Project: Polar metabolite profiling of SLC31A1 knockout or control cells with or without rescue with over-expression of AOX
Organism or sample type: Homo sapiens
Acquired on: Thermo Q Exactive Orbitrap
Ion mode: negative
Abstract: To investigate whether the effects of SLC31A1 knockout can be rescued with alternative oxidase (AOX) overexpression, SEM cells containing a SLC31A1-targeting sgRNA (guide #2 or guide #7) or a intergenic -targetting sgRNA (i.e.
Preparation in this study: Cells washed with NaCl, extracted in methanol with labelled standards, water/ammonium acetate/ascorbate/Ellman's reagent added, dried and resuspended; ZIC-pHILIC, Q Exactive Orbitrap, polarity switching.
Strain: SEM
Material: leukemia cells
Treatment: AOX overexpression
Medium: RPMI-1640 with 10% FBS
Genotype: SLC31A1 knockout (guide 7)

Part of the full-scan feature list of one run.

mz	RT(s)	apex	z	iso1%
258.000	307	8.5e6	-	-
395.175	307	4.5e6	-	-
261.974	307	3.8e6	-	-
215.988	307	3.0e6	-	-
258.010	309	8.8e6	-	-
122.991	309	5.6e7	-	-
138.020	309	3.3e7	-	-
201.992	309	7.6e6	-	-
124.987	309	3.8e6	-	-
153.992	310	8.3e6	-	-
215.995	310	6.5e6	-	-
197.978	310	2.6e6	-	-
202.987	310	2.4e6	-	-
213.992	312	2.5e7	-	-
257.971	312	1.0e7	-	-
151.981	312	7.9e6	-	-
257.963	312	6.2e6	-	-
394.931	312	5.6e6	-	-
174.002	312	3.5e6	-	-
138.992	312	2.7e6	-	-
258.025	312	2.4e6	-	-
353.975	312	2.3e6	-	-
234.970	312	2.0e6	-	-
123.999	313	9.3e6	-	-
258.096	313	4.2e6	-	-
154.003	313	2.5e6	-	-
306.971	313	2.5e6	-	-
126.968	313	2.4e6	-	-
112.987	313	2.1e6	-	-
111.994	313	2.0e6	-	-
168.046	313	2.0e6	-	-
153.993	315	8.0e6	-	-
138.989	315	5.1e6	-	-
261.974	315	3.0e6	-	-
87.997	315	2.4e6	-	-
243.985	315	2.0e6	-	-
235.978	315	1.7e6	-	-
395.172	316	3.3e6	-	-
164.989	316	3.2e6	-	-
395.051	317	2.1e6	-	-
